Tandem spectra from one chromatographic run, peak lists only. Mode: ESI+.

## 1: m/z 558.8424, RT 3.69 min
+++, >25%: 129.1013, 169.1335, 181.0962, 226.1182, 258.1452, 337.1864, 372.2238, 373.2278, 408.2601, 436.2559, 549.3401, 558.8430
++, 5-25%: 70.0647, 84.0802, 115.0857, 130.0861, 147.1126, 185.1639, 198.1232, 209.0912, 257.1616, 275.1705, 418.2452, 437.2586, 450.2714, 521.3457, 533.3075, 550.3408

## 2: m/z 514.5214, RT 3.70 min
+++, >25%: 70.0648, 110.0706, 116.0700, 129.1016, 136.0751, 158.0992, 169.1327, 203.1208, 226.1544, 227.1023, 231.1222, 266.1604
++, 5-25%: 84.0440, 84.0804, 102.0547, 104.0525, 115.0861, 155.0918, 197.1277, 204.1237, 217.1330, 227.1571, 245.1277, 326.1711, 345.2037, 371.2077, 377.1940, 389.2187

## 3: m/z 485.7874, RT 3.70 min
+++, >25%: 72.0807, 86.0964, 136.0755, 175.1182, 185.1646, 216.0971, 244.0928, 358.1364
++, 5-25%: 116.0702, 129.1026, 158.0921, 181.0609, 183.1126, 186.1670, 199.0700, 200.1396, 213.1593, 226.0837, 226.1539, 227.0650, 228.1335, 271.1764, 288.2036, 339.1673, 341.1065, 357.1758, 401.2855, 471.2202

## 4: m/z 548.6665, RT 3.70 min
+++, >25%: 70.0651, 105.0656, 129.1016, 147.0756, 216.0972, 226.1187, 226.1542, 244.1287, 325.2220, 353.2180, 354.2133, 438.3071, 453.2823, 535.3624, 540.3156
++, 5-25%: 84.0812, 115.0858, 169.1332, 181.0602, 183.1491, 198.1233, 227.1040, 239.1479, 369.2485, 384.2250, 398.2392, 435.2720, 454.2841

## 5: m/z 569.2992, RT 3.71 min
+++, >25%: 70.0649, 86.0957, 110.0699, 115.0864, 116.0694, 129.1013, 133.0597, 136.0744, 183.1480, 198.1239, 203.1210, 212.1032, 226.1189, 226.1533, 227.1029, 231.1228, 244.0924, 256.1292, 261.1227, 266.1583, 281.1231, 299.1349, 341.1459, 341.2156, 358.1727, 368.1938
++, 5-25%: 158.0982, 340.1968

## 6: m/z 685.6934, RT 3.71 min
+++, >25%: 116.0698, 129.1018, 158.0993, 203.1203, 226.1546, 227.1031, 231.1196
++, 5-25%: 70.0652, 104.0523, 110.0701, 136.0755, 169.1335, 197.1269, 204.1234, 205.1171, 217.1328, 228.1060, 245.1245, 261.1224, 266.1611, 326.1692, 345.2039, 376.1999, 389.2200, 441.2339, 498.2621, 571.2490, 682.3259

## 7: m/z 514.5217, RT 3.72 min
+++, >25%: 70.0649, 104.0523, 110.0706, 116.0701, 129.1018, 136.0751, 158.0993, 169.1330, 203.1208, 226.1548, 227.1022, 231.1226, 266.1606
++, 5-25%: 84.0442, 84.0806, 102.0543, 115.0858, 155.0926, 159.1018, 197.1276, 204.1234, 217.1332, 227.1582, 245.1277, 254.1500, 326.1706, 377.1931, 389.2187

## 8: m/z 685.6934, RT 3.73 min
+++, >25%: 116.0700, 129.1015, 158.0994, 203.1206, 226.1548, 227.1020, 231.1201
++, 5-25%: 70.0651, 104.0521, 110.0697, 136.0753, 169.1331, 197.1277, 204.1233, 217.1338, 227.1583, 228.1039, 245.1177, 261.1223, 266.1602, 326.1700, 363.2164, 377.1924, 389.2171, 441.2327, 498.2592, 571.2478, 682.3284

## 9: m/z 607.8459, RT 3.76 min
+++, >25%: 70.0648, 84.0444, 101.0713, 105.0666, 115.0858, 129.1017, 169.1329, 200.1018, 200.1375, 201.0873, 216.0987, 226.1199, 226.1545, 227.1028, 228.1338, 325.2238, 438.3059
++, 5-25%: 84.0804, 86.0965, 198.1238, 218.1117, 327.2009, 354.2155, 425.2494, 535.3632, 538.3035, 540.3186, 576.3065

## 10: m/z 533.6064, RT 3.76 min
+++, >25%: 70.0649, 110.0707, 116.0697, 129.1018, 169.1326, 226.1558, 227.1028, 266.1609
++, 5-25%: 84.0446, 84.0810, 117.0721, 136.0757, 181.1330, 183.1510, 197.1275, 217.1332, 226.1225, 228.1058, 245.1255, 248.1508, 254.1520, 261.1250, 274.1531, 320.1664, 371.6894, 377.1918, 395.2036, 526.2454

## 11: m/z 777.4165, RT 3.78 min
+++, >25%: 200.1030, 201.1228, 269.1252, 279.1341, 287.1349, 300.1916, 382.2091, 400.2196, 463.2560, 471.2933, 481.2774, 499.2885, 500.2906, 662.3516, 663.3558
++, 5-25%: 116.0701, 136.0751, 263.1391, 282.1818, 301.1932, 354.2157, 363.1683, 371.2296, 372.2259, 383.2122, 401.2222, 644.3422, 777.4156

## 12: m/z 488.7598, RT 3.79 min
+++, >25%: 116.0701, 136.0755, 200.1025
++, 5-25%: 70.0651, 86.0960, 89.0710, 101.0702, 120.0802, 129.1021, 137.0783, 169.1332, 172.1076, 183.0762, 185.1642, 197.1287, 198.0876, 201.1214, 217.1326, 226.1547, 227.1026, 269.1245, 271.1410, 279.1341, 287.1353, 326.1711, 355.2120, 382.2090, 389.2188

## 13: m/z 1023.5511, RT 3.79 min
+++, >25%: 244.1291, 655.3421, 780.4265, 1023.5494
++, 5-25%: 299.1356, 341.2199, 394.2101, 412.2210, 656.3452, 752.4337, 762.4173, 763.4116, 781.4301
+, <5%: 183.1488, 212.1028, 256.1295, 281.1248, 342.2221, 369.2132, 384.2276, 413.2231, 513.2676, 580.3100, 657.3428, 667.3448, 764.4091, 782.4328, 865.4808

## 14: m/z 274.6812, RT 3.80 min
+++, >25%: 70.0651, 86.0963, 112.0864, 120.0802, 175.1186, 253.1661
++, 5-25%: 95.0599, 115.0864, 116.0704, 130.0969, 131.1171, 138.0657, 143.0804, 156.1122, 158.0920, 159.0923, 166.0857, 183.1487, 185.1027, 194.1175, 211.1438, 236.1388, 246.1127, 254.1682, 262.1549, 263.1391, 270.1921, 271.1769

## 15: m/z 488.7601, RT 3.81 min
+++, >25%: 116.0699, 136.0754, 200.1025
++, 5-25%: 70.0653, 86.0958, 102.0553, 110.0720, 115.0859, 120.0804, 129.1015, 137.0779, 169.1330, 183.0776, 185.1635, 197.1262, 201.1241, 217.1340, 226.1546, 227.1025, 233.1290, 261.1228, 269.1237, 271.1404, 279.1334, 281.1492, 287.1331, 378.2022, 389.2180

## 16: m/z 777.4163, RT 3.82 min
+++, >25%: 136.0748, 200.1034, 201.1237, 269.1240, 279.1353, 287.1347, 300.1917, 382.2070, 400.2195, 471.2947, 499.2879, 500.2881, 644.3414, 662.3520
++, 5-25%: 116.0710, 263.1398, 282.1812, 353.2177, 354.2143, 371.2302, 372.2252, 383.2085, 401.2219, 463.2560, 481.2754, 535.2873, 663.3538, 777.4125

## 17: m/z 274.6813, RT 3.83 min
+++, >25%: 70.0654, 86.0960, 112.0865, 120.0803, 175.1188, 253.1662
++, 5-25%: 87.0995, 95.0602, 97.0755, 98.0598, 115.0858, 116.0706, 130.0971, 131.1173, 143.0803, 156.1122, 157.1085, 158.0916, 183.1471, 185.1037, 194.1169, 200.1074, 211.1434, 246.1122, 262.1547, 263.1394, 270.1926, 271.1773

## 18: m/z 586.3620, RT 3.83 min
+++, >25%: 70.0648, 86.0963, 129.1018, 147.0760, 226.1189, 226.1546, 244.1289, 354.2137, 453.2818, 552.3509
++, 5-25%: 84.0803, 101.0706, 115.0861, 169.1331, 173.1276, 183.1491, 198.1236, 240.1352, 245.1308, 279.1342, 311.1707, 384.2244, 398.2392, 435.2726, 438.3061, 454.2858, 535.3617, 553.3545

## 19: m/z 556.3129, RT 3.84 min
+++, >25%: 86.0960, 131.1175, 199.1073, 225.1227, 227.1025, 242.1502, 244.1651, 340.1875
++, 5-25%: 70.0651, 129.1028, 132.1204, 147.1118, 169.1325, 197.1283, 208.0975, 226.1553, 228.1048, 245.1305, 245.1685, 302.1541, 341.1893, 400.2564, 415.1646, 435.7420, 436.2405, 500.2544, 528.2485, 531.2977

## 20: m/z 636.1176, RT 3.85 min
+++, >25%: 70.0654, 84.0443, 86.0964, 101.0704, 115.0867, 129.1015, 169.1341, 183.1482, 200.1032, 201.0872, 218.1133, 226.1188, 226.1552, 311.1716, 325.2238, 354.2150, 425.2510, 438.3085, 497.2494, 576.3066
++, 5-25%: 155.0810, 173.1274, 198.1235, 216.0964, 240.1356, 337.1897, 510.7818, 524.3217

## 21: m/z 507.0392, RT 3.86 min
+++, >25%: 70.0654, 84.0807, 86.0962, 129.1019, 131.1173, 147.1127, 199.1074, 226.1551, 227.1030, 244.1656
++, 5-25%: 72.0808, 84.0438, 104.0525, 110.0711, 130.0861, 169.1339, 183.1498, 189.0696, 197.1304, 208.0966, 215.1376, 217.1370, 225.1228, 242.1493, 245.1693, 302.1542, 325.2235, 340.1878

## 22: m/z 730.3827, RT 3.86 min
+++, >25%: 227.1024, 340.1870, 489.2384, 490.2415
++, 5-25%: 86.0963, 131.1180, 150.0591, 199.1070, 225.1234, 228.1055, 242.1496, 263.1428, 341.1889, 468.2462, 491.2422, 581.3301, 730.3809
+, <5%: 312.1901

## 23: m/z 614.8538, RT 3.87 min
+++, >25%: 70.0647, 84.0446, 101.0708, 105.0656, 115.0857, 129.1022, 169.1339, 183.1481, 200.1036, 201.0868, 216.0975, 226.1184, 226.1556, 325.2234, 354.2163, 438.3106
++, 5-25%: 86.0957, 181.0601, 197.1284, 198.1239, 218.1135, 227.1009, 229.1545, 244.1315, 369.2527, 453.2843, 540.3166, 552.3489

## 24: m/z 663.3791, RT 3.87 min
+++, >25%: 86.0963, 129.1022, 169.1334, 185.1649, 197.1285, 198.1248, 200.1038, 201.0840, 213.1578, 226.1185, 354.2121, 425.2505, 524.3206
++, 5-25%: 70.0642, 101.0698, 183.1499, 211.1451, 218.1121, 227.1037, 229.1539, 239.1484, 356.2004, 428.2510, 436.2468, 549.3391, 576.3058, 576.8029, 661.3644

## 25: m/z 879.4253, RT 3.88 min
+++, >25%: 201.1237, 212.1030, 765.3693, 765.8699
++, 5-25%: 70.0644, 116.0697, 183.1511, 184.1086, 211.1437, 213.1066, 229.1175, 247.1107, 309.1554, 326.1748, 394.2446, 422.2410, 642.3204, 659.8187, 660.3184, 707.8346, 728.4041, 766.3681, 766.8734, 821.8891, 822.3943, 875.4733, 876.4775, 879.4245

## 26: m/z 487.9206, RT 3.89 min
+++, >25%: 70.0649, 84.0807, 116.0701, 120.0800, 129.1026, 136.0752, 169.1337, 226.1554, 227.1019
++, 5-25%: 84.0443, 86.0959, 115.0862, 117.0723, 181.0981, 181.1335, 197.1285, 213.1218, 215.1241, 217.1347, 240.1349, 245.1277, 258.1440, 261.1240, 326.1687, 361.2233, 371.1768, 371.2062, 389.1869

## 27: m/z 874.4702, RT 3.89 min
+++, >25%: 874.4693
++, 5-25%: 212.1026, 217.1338, 226.1197, 245.1283, 323.1723, 412.2192, 470.2415, 509.2710, 630.3464, 638.3315, 656.3404, 657.3469, 727.4018, 728.4012, 765.3701, 769.4312, 770.4258
+, <5%: 70.0649, 120.0803, 201.1226, 410.2068, 491.2624, 525.3061, 557.2691, 622.3567, 631.3540, 639.3340

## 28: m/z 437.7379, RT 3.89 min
+++, >25%: 70.0651, 86.0964, 116.0703, 120.0806, 129.1019, 217.1335, 226.1187, 226.1539, 245.1282, 295.1411, 323.1722, 392.1919, 410.2050
++, 5-25%: 84.0806, 98.0597, 101.0715, 106.0494, 110.0718, 126.0549, 136.0756, 174.1269, 185.1628, 195.1129, 198.1252, 218.1366, 313.1503, 342.1831, 389.2189

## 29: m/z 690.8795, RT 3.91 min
+++, >25%: 199.1073, 227.1026, 326.1715, 590.8203, 591.3217
++, 5-25%: 70.0649, 173.1282, 175.1190, 185.0913, 201.1231, 228.1059, 298.1767, 314.1353, 327.1756, 413.2039, 427.2211, 428.2376, 428.7386, 515.3309, 526.2886, 591.8245
+, <5%: 86.0967, 341.1466, 455.1905, 498.2959

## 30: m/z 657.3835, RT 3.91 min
+++, >25%: 199.1076, 227.1027, 326.1718, 457.2668
++, 5-25%: 201.1229, 228.1059, 229.1163, 231.1704, 298.1767, 314.1348, 327.1747, 413.2038, 427.2192, 439.2560, 458.2698, 526.2880, 657.3822
+, <5%: 70.0651, 498.2933

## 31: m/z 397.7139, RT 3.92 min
+++, >25%: 120.0807, 199.1082, 227.1020
++, 5-25%: 70.0655, 72.0808, 86.0973, 103.0551, 110.0711, 115.0851, 116.0699, 121.0851, 129.1010, 143.1175, 158.0920, 175.1180, 190.0976, 201.1235, 217.1337, 219.1502, 231.1237, 245.1289, 305.1611, 322.1876, 326.1728, 334.1624
+, <5%: 112.0850, 171.1120, 334.6604

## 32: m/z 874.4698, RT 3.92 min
+++, >25%: 874.4698
++, 5-25%: 120.0805, 217.1331, 226.1203, 245.1279, 323.1723, 412.2201, 470.2425, 509.2723, 557.2720, 630.3474, 638.3311, 656.3416, 657.3454, 727.4004, 728.4047, 769.4290, 770.4282
+, <5%: 218.1365, 313.1505, 394.2086, 410.2047, 491.2625, 525.3062, 622.3545, 631.3466, 639.3348, 741.4298

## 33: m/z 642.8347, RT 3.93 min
+++, >25%: 183.1490, 226.1187, 299.1355, 341.1462, 358.1729
++, 5-25%: 70.0651, 115.0861, 120.0805, 133.0604, 155.0811, 198.1237, 212.1030, 221.1282, 227.0668, 240.1706, 243.1090, 244.0935, 261.1198, 281.1249, 288.1349, 341.2189, 342.1487, 359.1751, 384.2253, 394.2099, 412.2201, 488.2881, 516.2830

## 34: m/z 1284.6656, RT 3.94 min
+++, >25%: 769.3873, 927.4979, 1284.6654
++, 5-25%: 358.1732, 516.2836, 770.3900, 909.4868, 910.4810, 928.5012
+, <5%: 226.1183, 299.1359, 359.1761, 394.2094, 412.2212, 471.2576, 488.2885, 559.2896, 679.3807, 727.3796, 752.3608, 771.3899, 814.4130, 899.5025, 911.4819, 929.5040, 1036.5488, 1037.5522, 1267.6436

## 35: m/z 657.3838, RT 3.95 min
+++, >25%: 120.0805, 199.1082, 227.1030, 326.1721, 457.2672
++, 5-25%: 70.0653, 127.0861, 133.0605, 155.0815, 176.1068, 183.1496, 201.1228, 221.1285, 226.1181, 228.1055, 231.1134, 231.1697, 240.1713, 314.1348, 327.1748, 341.1462, 358.1733, 380.1547, 427.2197, 458.2667, 526.2879, 617.3042, 653.2952

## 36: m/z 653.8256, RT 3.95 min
+++, >25%: 120.0804, 155.0816, 176.1070, 183.1488, 199.1076, 221.1287, 226.1183, 227.1034, 240.1699, 249.1243, 326.1717, 341.1463, 358.1730, 380.1560, 457.2654
++, 5-25%: 70.0654, 115.0858, 127.0864, 133.0603, 198.1248, 212.1030, 231.1129, 244.0952, 261.1195, 288.1338, 299.1348, 359.1762, 488.2879

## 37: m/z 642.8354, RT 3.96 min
+++, >25%: 183.1493, 226.1190, 299.1360, 341.1471, 358.1733
++, 5-25%: 70.0652, 86.0965, 115.0863, 120.0806, 133.0605, 155.0813, 198.1236, 212.1031, 227.0674, 227.1205, 240.1713, 243.1096, 244.0937, 261.1203, 281.1252, 288.1354, 341.2190, 359.1758, 384.2257, 394.2103, 412.2204, 488.2885, 516.2836

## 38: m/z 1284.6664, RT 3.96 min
+++, >25%: 358.1739, 769.3873, 927.4991, 1284.6663
++, 5-25%: 359.1755, 412.2196, 516.2836, 770.3898, 909.4894, 910.4828, 928.5013, 929.5058, 1036.5460
+, <5%: 226.1178, 299.1359, 394.2086, 471.2590, 488.2879, 559.2896, 679.3790, 727.3810, 752.3619, 771.3945, 814.4141, 899.5018, 911.4850, 1037.5509, 1267.6428

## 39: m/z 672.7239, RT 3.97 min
+++, >25%: 70.0649, 86.0965, 129.1019, 169.1336, 185.1651, 197.1282, 198.1253, 200.1037, 201.0875, 212.1031, 213.1593, 218.1142, 226.1187, 354.2148, 453.2856, 501.7742, 502.2761, 552.3469
++, 5-25%: 72.0809, 101.0711, 115.0861, 183.1484, 435.2732, 519.3187, 583.3207, 590.3203, 639.8604, 662.4004

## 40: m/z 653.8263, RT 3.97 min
+++, >25%: 120.0808, 127.0867, 133.0604, 155.0815, 176.1071, 183.1494, 199.1077, 221.1282, 226.1184, 227.1024, 231.1154, 249.1223, 261.1230, 326.1714, 341.1460, 358.1732, 359.1746, 380.1545, 457.2668
++, 5-25%: 70.0647, 115.0862, 129.1031, 226.1565, 240.1706, 243.1109, 244.0957, 288.1365, 341.2191

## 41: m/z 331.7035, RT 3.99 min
+++, >25%: 86.0963, 112.0864, 113.1072, 120.0808, 141.1022, 155.1183, 166.0863, 175.1190, 253.1663, 288.2039, 305.1616, 322.1880
++, 5-25%: 70.0653, 87.0550, 110.0237, 115.0866, 138.0909, 156.1142, 158.0921, 171.1127, 183.1129, 183.1373, 185.1031, 200.1399, 209.1650, 262.1555, 263.1403, 289.2064

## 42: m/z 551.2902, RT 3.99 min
+++, >25%: 70.0653, 129.1021, 136.0755, 158.1000, 169.1338, 203.1213, 226.1554, 231.1225, 263.1397
++, 5-25%: 84.0809, 102.0548, 104.0529, 110.0710, 115.0862, 120.0804, 166.0862, 181.0974, 197.1290, 204.1244, 209.0930, 217.1338, 227.1578, 245.1286, 264.1423, 266.1614, 326.1712, 377.1957, 389.2199

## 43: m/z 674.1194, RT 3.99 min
+++, >25%: 70.0649, 110.0711, 129.1018, 212.1031, 227.1031, 341.1463, 435.2726, 490.7823, 501.7743, 502.2758, 519.3182, 554.8119, 583.3235, 662.4017
++, 5-25%: 167.0817, 199.1080, 322.1883, 455.1910, 476.7853, 491.2838, 493.2636, 502.7772, 548.3598, 555.3130, 583.8245, 625.8676, 639.8646, 640.3674

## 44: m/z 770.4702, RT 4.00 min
+++, >25%: 129.1022, 244.1296, 436.2570, 549.3404, 770.4698
++, 5-25%: 70.0652, 147.0765, 181.0969, 226.1190, 226.1569, 245.1328, 263.1405, 337.1896, 343.1971, 354.2155, 408.2630, 418.2475, 437.2635, 450.2735, 453.2843, 521.3439, 533.3043, 550.3445, 552.3550, 649.4091, 745.4648, 746.4660, 748.4758

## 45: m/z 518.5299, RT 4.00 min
+++, >25%: 70.0651, 84.0808, 86.0962, 110.0710, 120.0800, 129.1020, 136.0757, 169.1326, 173.1291, 226.1561, 231.1243, 233.1292, 263.1391, 266.1615
++, 5-25%: 72.0807, 84.0440, 102.0543, 115.0869, 116.0702, 166.0876, 197.1275, 217.1346, 227.1599, 245.1284, 261.1230, 264.1413, 266.1264, 389.2173

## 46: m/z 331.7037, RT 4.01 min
+++, >25%: 86.0963, 110.0236, 112.0865, 113.1073, 120.0803, 141.1021, 155.1180, 166.0859, 175.1187, 253.1661, 288.2035, 305.1613, 322.1882
++, 5-25%: 70.0655, 87.0553, 98.0238, 115.0866, 138.0918, 158.0923, 171.1124, 183.1130, 183.1363, 185.1027, 200.1396, 209.1651, 263.1400, 270.1925, 271.1781

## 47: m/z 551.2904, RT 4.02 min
+++, >25%: 70.0653, 129.1019, 158.0996, 169.1338, 203.1214, 226.1553, 231.1225, 263.1393
++, 5-25%: 84.0805, 102.0546, 104.0526, 110.0712, 115.0865, 120.0807, 136.0754, 166.0863, 181.0977, 197.1287, 204.1234, 217.1338, 227.1580, 245.1288, 264.1435, 266.1617, 326.1731, 377.1968, 389.2199, 498.2603

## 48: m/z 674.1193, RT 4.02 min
+++, >25%: 70.0650, 110.0713, 212.1036, 227.1031, 341.1471, 435.2739, 490.7836, 501.7732, 502.2766, 519.3175, 554.8122, 583.3226, 662.3994
++, 5-25%: 167.0820, 199.1076, 244.0941, 254.1621, 322.1869, 476.7864, 493.2596, 531.6223, 548.3585, 555.3112, 583.8232, 625.8672, 626.3694, 639.8635, 640.3663

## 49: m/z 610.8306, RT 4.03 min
+++, >25%: 110.0712, 231.1244, 266.1616, 501.7737
++, 5-25%: 70.0652, 72.0808, 84.0811, 129.1023, 167.0813, 199.1074, 212.1033, 227.1030, 232.1273, 244.0931, 252.1100, 305.1609, 322.1881, 326.1729, 341.1465, 435.2720, 462.2484, 493.2610, 502.2746, 547.7990, 548.3590, 556.8044, 557.3053, 590.3087

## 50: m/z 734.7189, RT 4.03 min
+++, >25%: 203.1216, 226.1564, 263.1395
++, 5-25%: 70.0650, 104.0531, 110.0705, 129.1028, 158.1001, 166.0862, 169.1333, 181.0980, 197.1279, 204.1243, 209.0931, 217.1345, 227.1593, 231.1206, 264.1414, 266.1617, 326.1724, 389.2191, 498.2595, 501.7706, 714.3842
+, <5%: 120.0812, 227.1035, 245.1301, 489.2367

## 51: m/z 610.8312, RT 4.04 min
+++, >25%: 110.0713, 212.1038, 231.1246, 266.1618
++, 5-25%: 70.0651, 84.0808, 86.0963, 129.1023, 167.0819, 183.1488, 184.1081, 199.1081, 227.1037, 232.1273, 244.0937, 252.1101, 305.1613, 322.1876, 325.1888, 341.1479, 435.2725, 462.2458, 493.2599, 501.7743, 502.2757, 548.3568, 556.8037, 590.3078

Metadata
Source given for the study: food metagenome
Mass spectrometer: maXis
Extract: ethanol
Material: food and beverage
Method: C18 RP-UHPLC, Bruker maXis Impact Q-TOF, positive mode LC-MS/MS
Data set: Global Foodomics dataset 3500
